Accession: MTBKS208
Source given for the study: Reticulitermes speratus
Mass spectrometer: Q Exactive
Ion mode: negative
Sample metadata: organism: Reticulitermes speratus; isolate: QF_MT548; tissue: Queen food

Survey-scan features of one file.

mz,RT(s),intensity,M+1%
274.860,572,3.4e4,-
290.855,572,3.1e4,-
360.883,572,2.0e4,-
453.809,572,1.7e4,-
278.855,572,1.6e4,-
383.859,572,1.2e4,-
262.859,572,1.2e4,-
369.846,572,1.1e4,-
364.913,572,1.0e4,-
506.804,572,9.6e3,-
450.870,572,9.5e3,-
281.004,572,8.4e3,-
358.812,572,8.4e3,-
618.770,572,8.2e3,-
305.911,574,8.8e3,-
335.926,576,8.3e3,-
343.895,578,1.1e4,-
595.293,582,2.3e4,-
323.191,584,1.1e4,-
386.844,589,2.9e4,-
484.793,589,2.6e4,-
504.785,589,2.4e4,-
453.790,589,2.1e4,-
326.832,589,2.0e4,-
424.835,589,1.1e4,-
424.800,589,1.0e4,-
353.850,589,9.8e3,-
240.903,589,8.8e3,-
502.764,589,8.4e3,-
572.772,589,8.4e3,-
375.846,591,7.2e4,-
521.778,591,4.0e4,23
482.792,591,3.6e4,-
308.865,591,2.1e4,-
453.823,591,2.1e4,-
420.824,591,1.5e4,-
518.835,591,1.0e4,-
312.856,591,9.1e3,-
519.782,591,9.0e3,-
456.790,591,8.6e3,-
552.781,591,8.5e3,-
473.839,591,8.3e3,-
391.820,592,5.0e4,-
534.807,592,3.9e4,-
276.891,592,3.7e4,-
529.805,592,3.2e4,-
288.938,592,3.1e4,-
244.986,592,2.8e4,-
337.878,592,2.5e4,-
299.962,592,2.5e4,-
489.830,592,2.5e4,-
451.845,592,2.3e4,-
336.881,592,2.2e4,-
327.957,592,2.1e4,-
251.983,592,1.9e4,-
277.878,592,1.9e4,-
372.903,596,1.1e4,-
393.174,598,2.5e4,-
409.148,598,1.7e4,-
261.852,601,1.4e4,-
537.786,605,8.7e3,-
482.793,606,3.3e4,-
340.838,606,2.8e4,-
537.752,606,2.4e4,-
471.117,606,1.8e4,-
550.782,606,1.7e4,-
582.750,606,1.7e4,-
396.840,606,8.2e3,-
264.874,609,1.2e4,-
408.825,609,1.1e4,-
605.740,609,1.0e4,-
481.795,609,9.3e3,-
335.926,616,9.4e3,-
262.859,616,9.3e3,-
299.003,618,2.3e4,-
442.168,618,1.5e4,-
788.981,618,1.2e4,-
271.008,618,8.8e3,-
379.841,618,8.7e3,-
458.862,618,8.2e3,-
313.056,620,9.3e3,-
428.841,623,1.1e4,-
350.870,623,1.0e4,-
433.831,623,8.6e3,-
520.780,630,1.6e4,-
395.132,631,1.0e4,-
588.768,631,8.5e3,-
249.151,639,1.6e4,-
550.760,639,9.2e3,-
321.908,640,9.4e3,-
466.837,640,8.7e3,-
482.792,642,2.4e4,-
456.791,642,1.1e4,-
297.245,646,6.4e4,-
283.914,646,8.1e3,-
418.848,650,1.1e4,-
411.841,650,9.7e3,-
369.872,650,9.1e3,-
458.862,652,9.1e3,-
459.336,654,1.3e4,47
511.795,656,5.6e4,-
500.787,656,4.4e4,-
656.719,656,2.8e4,-
529.806,656,2.5e4,-
515.790,656,2.1e4,-
502.783,656,1.6e4,41
509.800,656,1.6e4,-
338.876,656,1.3e4,-
441.790,656,1.2e4,-
336.881,656,1.1e4,-
467.788,656,1.1e4,-
346.866,656,9.1e3,-
478.819,656,8.2e3,-
307.892,656,8.2e3,-
469.783,658,5.1e4,-
605.740,658,9.6e3,-
304.909,659,2.8e4,-
416.341,659,1.6e4,-
591.766,659,9.2e3,-
321.890,660,1.5e4,-
618.770,660,8.4e3,-
276.898,660,8.1e3,-
408.862,662,8.7e3,-
467.821,664,9.7e3,-
349.207,665,3.6e4,-
273.894,665,9.6e3,-
485.843,665,8.5e3,-
471.798,665,8.3e3,-
476.281,674,2.8e4,-
423.839,674,9.0e3,-
700.913,677,1.2e4,-
392.873,679,9.7e4,-
506.782,679,9.1e4,-
344.867,679,8.9e4,-
278.855,679,7.7e4,-
360.884,679,7.6e4,-
337.864,679,7.3e4,-
342.857,679,7.3e4,-
311.854,679,6.7e4,-
504.807,679,6.2e4,-
262.860,679,6.1e4,-
432.823,679,5.2e4,-
376.894,679,5.1e4,-
595.760,679,5.0e4,-
416.850,679,4.6e4,-
493.823,679,4.5e4,-
383.859,679,4.4e4,-
534.806,679,3.8e4,-
323.999,679,3.6e4,-
361.892,679,3.6e4,-
605.737,679,3.2e4,-
568.776,679,3.0e4,-
317.882,679,3.0e4,-
792.903,679,2.8e4,-
308.865,679,2.7e4,-
433.164,679,2.6e4,-
339.860,679,2.6e4,-
439.817,681,1.1e4,-
491.827,681,8.7e3,-
421.842,683,1.3e4,-
363.958,685,8.7e3,-
529.805,689,8.6e4,-
507.801,689,8.4e4,-
350.860,689,7.5e4,-
366.907,689,7.5e4,-
509.800,689,4.7e4,-
353.858,689,3.7e4,-
320.866,689,3.6e4,-
496.792,689,2.8e4,-
366.871,689,2.4e4,-
483.798,689,1.8e4,-
434.895,689,1.1e4,-
478.820,689,9.4e3,-
698.915,693,2.9e4,-
362.866,693,9.6e3,-
537.786,694,8.7e3,-
240.912,696,9.3e3,-
469.798,698,1.3e4,-
597.309,700,2.8e4,-
479.170,700,2.4e4,-
321.907,700,8.1e3,-
339.860,702,8.4e3,-
476.833,704,8.4e3,-
558.799,706,8.3e3,-
589.766,708,1.1e4,-
441.811,708,9.1e3,-
607.741,708,8.5e3,-
591.766,709,8.5e3,-
337.207,714,5.0e4,-
433.831,714,9.1e3,-
319.907,717,8.9e3,-
568.775,722,8.4e3,-
369.303,724,2.0e4,-
476.281,724,9.6e3,-
299.261,725,1.4e4,-
496.988,725,9.7e3,-
524.851,725,8.5e3,-
407.190,727,3.0e4,27
485.133,727,2.9e4,-
423.164,727,2.8e4,-
